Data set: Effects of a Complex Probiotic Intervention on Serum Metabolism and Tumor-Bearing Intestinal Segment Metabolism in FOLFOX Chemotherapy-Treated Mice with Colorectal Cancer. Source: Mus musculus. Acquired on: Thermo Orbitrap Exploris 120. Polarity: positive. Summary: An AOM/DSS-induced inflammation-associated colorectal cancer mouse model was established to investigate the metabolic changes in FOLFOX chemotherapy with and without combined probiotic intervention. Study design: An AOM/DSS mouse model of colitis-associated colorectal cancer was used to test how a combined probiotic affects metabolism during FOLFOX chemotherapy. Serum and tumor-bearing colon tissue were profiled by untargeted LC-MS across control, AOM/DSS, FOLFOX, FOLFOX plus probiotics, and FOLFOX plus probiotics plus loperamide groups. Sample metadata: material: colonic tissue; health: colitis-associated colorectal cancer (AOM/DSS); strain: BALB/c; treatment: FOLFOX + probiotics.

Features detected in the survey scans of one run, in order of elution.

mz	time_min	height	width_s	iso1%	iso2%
808.583	2.16	3.4e5	5	57	-
806.569	2.16	3.0e5	5	57	-
233.149	2.17	1.8e6	4	13	-
237.123	2.17	6.8e5	3	-	-
272.185	2.17	6.8e5	5	-	-
550.128	2.17	5.2e5	5	35	-
302.171	2.17	4.3e5	3	-	-
316.211	2.17	3.5e5	3	-	-
360.229	2.17	2.7e5	3	-	-
253.118	2.18	2.2e6	4	11	-
531.185	2.18	1.2e6	4	18	-
534.155	2.18	1.2e6	5	34	-
330.227	2.18	1.1e6	3	-	-
326.083	2.18	8.5e5	5	20	-
302.145	2.18	6.6e5	4	-	-
342.060	2.18	5.7e5	6	-	-
113.047	2.18	5.5e5	5	-	-
101.107	2.18	4.2e5	20	-	-
383.001	2.18	4.1e5	6	-	-
329.181	2.18	4.1e5	8	-	-
588.118	2.18	4.0e5	4	-	-
569.167	2.18	3.6e5	4	-	-
572.144	2.18	3.5e5	4	33	-
120.081	2.18	3.4e5	8	-	-
530.189	2.18	2.9e5	3	-	-
307.101	2.18	2.6e5	4	-	-
752.245	2.19	1.7e6	3	38	10
357.152	2.19	1.6e6	6	13	-
594.138	2.19	9.3e5	5	23	-
610.112	2.19	9.1e5	5	25	-
245.090	2.19	6.0e5	6	-	-
837.223	2.19	4.8e5	3	45	-
506.150	2.19	4.4e5	3	-	-
277.154	2.19	3.6e5	4	-	-
121.796	2.19	3.5e5	5	-	-
831.207	2.19	3.4e5	3	-	-
853.195	2.19	3.0e5	3	-	-
585.146	2.19	2.9e5	3	-	-
543.349	2.19	2.8e5	3	-	-
768.219	2.19	2.7e5	3	-	-
84.081	2.20	2.3e6	3	-	-
202.097	2.20	1.1e6	3	-	-
185.071	2.20	8.4e5	3	-	-
150.077	2.20	6.5e5	4	-	-
155.118	2.20	3.5e5	26	-	-
361.118	2.20	3.0e5	5	-	-
318.202	2.20	2.6e5	5	-	-
190.144	2.22	1.6e6	3	-	-
367.026	2.22	1.2e6	7	-	-
402.285	2.22	8.7e5	3	-	-
180.102	2.22	6.0e5	3	-	-
591.153	2.22	5.8e5	4	33	-
466.167	2.22	2.7e5	5	-	-
176.139	2.23	2.1e6	20	6	-
263.139	2.23	1.9e6	7	18	-
351.052	2.23	7.8e5	7	-	-
159.126	2.23	3.2e5	12	-	-
144.138	2.24	1.4e6	17	8	-
173.139	2.24	8.8e5	9	-	-
498.355	2.24	5.7e5	3	-	-
142.086	2.24	3.9e5	16	-	-
344.243	2.24	3.3e5	5	-	-
328.211	2.24	3.1e5	4	-	-
141.113	2.25	1.7e6	8	-	-
102.066	2.25	1.7e6	8	-	-
346.259	2.25	6.4e5	3	-	-
97.076	2.25	6.0e5	33	-	-
221.095	2.25	3.7e5	5	-	-
332.181	2.25	3.7e5	7	-	-
258.170	2.26	2.0e6	4	15	-
99.055	2.26	9.6e5	19	-	-
396.176	2.26	7.8e5	5	18	-
100.076	2.26	6.9e5	22	-	-
207.113	2.26	3.5e5	3	-	-
418.159	2.26	2.7e5	4	-	-
129.102	2.27	1.1e6	4	-	-
140.118	2.27	7.9e5	18	-	-
559.345	2.27	3.7e5	3	-	-
415.303	2.27	3.2e5	4	-	-
251.106	2.28	8.1e5	5	-	-
107.967	2.28	4.5e5	14	-	-
85.065	2.28	3.1e5	18	-	-
123.941	2.28	2.9e5	14	-	-
318.227	2.29	9.7e5	3	-	-
126.066	2.29	9.3e5	4	-	-
70.065	2.29	8.0e5	6	-	-
222.097	2.29	6.2e5	6	-	-
362.185	2.29	5.8e5	3	-	-
112.087	2.29	5.4e5	3	-	-
74.071	2.29	4.0e5	4	-	-
449.206	2.29	3.9e5	4	-	-
170.129	2.29	3.7e5	3	-	-
186.076	2.29	3.4e5	7	-	-
103.061	2.29	3.4e5	14	-	-
118.122	2.29	2.8e5	3	-	-
177.102	2.31	3.3e6	3	-	-
204.086	2.31	1.3e6	5	7	-
87.092	2.31	3.2e5	9	-	-
420.188	2.31	2.8e5	3	-	-
280.102	2.31	2.7e5	7	-	-
